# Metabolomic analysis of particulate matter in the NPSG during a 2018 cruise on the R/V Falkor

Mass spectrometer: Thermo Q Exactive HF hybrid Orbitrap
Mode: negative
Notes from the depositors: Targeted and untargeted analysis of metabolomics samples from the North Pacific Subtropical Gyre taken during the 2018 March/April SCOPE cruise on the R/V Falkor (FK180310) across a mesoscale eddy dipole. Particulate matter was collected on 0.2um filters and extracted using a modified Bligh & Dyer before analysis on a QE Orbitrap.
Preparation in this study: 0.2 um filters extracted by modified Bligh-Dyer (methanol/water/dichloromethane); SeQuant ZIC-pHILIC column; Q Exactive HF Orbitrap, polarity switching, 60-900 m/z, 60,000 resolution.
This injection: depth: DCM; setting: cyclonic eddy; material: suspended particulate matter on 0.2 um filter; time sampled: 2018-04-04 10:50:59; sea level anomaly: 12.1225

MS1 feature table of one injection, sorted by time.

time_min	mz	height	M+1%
17.35	238.949	1.2e5	-
17.35	213.149	1.0e5	-
17.36	60.870	5.4e5	-
17.36	102.988	1.8e5	-
17.36	191.975	1.0e5	-
17.36	128.034	9.8e4	-
17.38	69.008	1.5e5	-
17.40	259.119	1.0e5	-
17.40	123.019	1.0e5	-
17.40	238.892	9.0e4	-
17.40	87.019	8.6e4	-
17.41	146.035	1.8e5	-
17.41	61.010	1.4e5	-
17.41	133.059	1.3e5	-
17.41	191.056	1.3e5	-
17.41	160.062	1.2e5	-
17.41	89.013	1.1e5	-
17.41	138.913	1.0e5	-
17.41	118.941	8.7e4	-
17.44	60.975	1.5e5	-
17.44	120.019	7.5e4	-
17.46	61.027	2.9e5	-
17.46	149.962	8.1e4	-
17.49	60.870	3.8e5	-
17.49	133.984	2.8e5	-
17.50	108.056	1.5e5	-
17.50	190.073	1.1e5	-
17.52	201.077	7.9e4	-
17.52	98.955	7.9e4	-
17.57	219.088	1.5e5	-
17.57	129.018	9.8e4	-
17.58	166.054	1.1e5	-
17.60	147.029	9.0e4	-
17.61	60.870	5.2e5	-
17.61	85.028	1.4e5	-
17.63	138.913	1.3e5	-
17.64	89.023	1.5e5	-
17.66	188.954	9.2e4	-
17.66	87.019	9.2e4	-
17.67	90.009	2.4e5	-
17.67	135.055	1.5e5	-
17.67	198.956	1.1e5	-
17.67	259.119	1.0e5	-
17.70	60.967	6.9e5	-
17.70	136.939	1.5e5	-
17.70	238.949	1.3e5	-
17.70	117.018	1.2e5	-
17.70	215.093	1.1e5	-
17.70	213.149	1.0e5	-
17.72	125.899	1.5e5	-
17.72	191.975	1.0e5	-
17.75	94.029	1.7e5	-
17.75	157.015	1.6e5	-
17.75	105.959	1.5e5	-
17.75	127.050	1.3e5	-
17.75	158.008	1.3e5	-
17.78	227.340	1.7e5	-
17.78	140.046	1.4e5	-
17.80	80.964	3.4e5	-
17.80	138.066	3.3e5	-
17.80	339.905	1.6e5	-
17.80	129.091	1.3e5	-
17.80	289.130	1.0e5	-
17.81	89.013	9.9e4	-
17.83	60.870	5.5e5	-
17.83	121.040	3.7e5	-
17.83	160.051	2.3e5	-
17.83	201.077	2.1e5	-
17.83	133.040	2.0e5	-
17.83	69.008	1.5e5	-
17.83	178.062	1.4e5	-
17.83	165.078	1.3e5	-
17.83	138.030	1.2e5	-
17.83	133.059	1.1e5	-
17.83	108.039	1.1e5	-
17.84	95.979	1.3e5	-
17.87	118.040	4.4e5	-
17.87	129.018	9.3e4	-
17.89	174.974	7.3e4	-
17.90	61.036	2.2e5	-
17.90	116.933	1.4e5	-
17.90	213.073	1.2e5	-
17.90	214.933	7.4e4	-
17.92	137.940	9.6e4	-
17.95	85.028	1.5e5	-
17.95	61.010	1.2e5	-
17.98	346.872	1.1e5	-
17.98	272.925	1.1e5	-
18.00	61.004	3.0e5	-
18.00	60.979	1.5e5	-
18.00	61.006	1.2e5	-
18.01	60.957	2.8e5	-
18.01	98.966	2.1e5	-
18.01	256.947	1.3e5	-
18.01	143.070	1.1e5	-
18.01	280.906	1.1e5	-
18.04	94.913	1.6e5	-
18.04	122.966	8.7e4	-
18.06	61.027	2.8e5	-
18.06	96.008	2.5e5	-
18.06	227.343	1.9e5	-
18.09	348.870	1.2e5	-
18.12	81.045	6.8e5	-
18.12	175.062	6.5e5	-
18.12	107.024	6.5e5	-
18.12	95.024	6.1e5	-
18.12	124.051	6.0e5	-
18.12	159.067	5.8e5	-
18.12	189.078	5.3e5	-
18.12	108.019	4.8e5	-
18.12	147.067	4.5e5	-
18.12	97.040	4.5e5	-
18.12	137.035	4.1e5	-
18.12	149.046	3.9e5	-
18.12	93.008	3.7e5	-
18.12	111.055	3.6e5	-
18.12	121.040	3.5e5	-
18.12	152.046	3.3e5	-
18.12	166.061	3.0e5	-
18.12	140.046	2.9e5	-
18.12	111.019	2.9e5	-
18.12	191.057	2.9e5	-
18.12	139.050	2.7e5	-
18.12	119.024	2.5e5	-
18.12	138.030	2.5e5	-
18.12	161.082	2.3e5	-
18.12	123.019	1.8e5	-
18.12	193.073	1.8e5	-
18.12	164.082	1.8e5	-
18.12	178.062	1.7e5	-
18.12	108.056	1.6e5	-
18.12	174.067	1.5e5	-
18.12	184.062	1.4e5	-
18.12	191.093	1.4e5	-
18.12	133.059	1.4e5	-
18.12	183.067	1.2e5	-
18.12	165.077	1.2e5	-
18.12	135.030	1.2e5	-
18.12	200.094	9.5e4	-
18.12	119.060	9.4e4	-
18.12	92.032	9.3e4	-
18.12	274.910	9.3e4	-
18.12	150.959	8.8e4	-
18.14	163.062	6.7e5	-
18.14	90.009	3.0e5	-
18.14	173.083	1.8e5	-
18.14	135.055	1.8e5	-
18.14	110.043	1.3e5	-
18.14	134.071	1.2e5	-
18.14	142.962	1.1e5	-
18.15	61.017	5.7e5	-
18.15	172.976	2.2e5	-
18.15	188.057	1.1e5	-
18.15	219.088	8.7e4	-
18.15	87.019	8.2e4	-
18.17	158.008	1.1e5	-
18.17	259.119	9.0e4	-
18.17	171.138	8.9e4	-
18.17	179.057	8.0e4	-
18.18	61.009	2.0e5	-
18.18	249.970	1.2e5	-
18.20	61.002	4.9e5	-
18.20	166.054	1.8e5	-
18.20	61.005	1.4e5	-
18.20	188.954	1.4e5	-
18.20	94.963	1.0e5	-
18.28	191.975	8.7e4	-
18.29	82.040	5.4e5	-
18.29	93.008	3.2e5	-
18.29	113.035	2.7e5	-
18.29	94.003	2.1e5	-
18.29	98.035	1.9e5	-
18.29	100.039	1.3e5	-
18.29	110.024	1.3e5	-
18.29	133.059	1.3e5	-
18.31	60.974	1.5e5	-
18.31	138.913	1.0e5	-
18.31	289.130	7.3e4	-
18.32	64.000	1.2e5	-
18.32	213.149	1.1e5	-
18.34	101.023	1.5e5	-
18.34	132.019	1.1e5	-
18.35	60.975	1.5e5	-
18.37	128.034	1.2e5	-
18.38	160.062	1.2e5	-
18.40	141.965	1.1e5	-
18.41	143.070	9.2e4	-
18.43	256.947	1.1e5	-
18.43	174.974	7.5e4	-
18.46	61.027	2.8e5	-
18.46	60.957	1.9e5	-
18.48	95.979	9.0e4	-
18.48	265.910	7.6e4	-
18.49	150.066	6.5e5	-
18.49	93.008	6.3e5	-
18.49	123.055	6.2e5	-
18.49	175.062	6.1e5	-
18.49	159.067	5.7e5	-
18.49	147.067	5.5e5	-
18.49	162.067	5.0e5	-
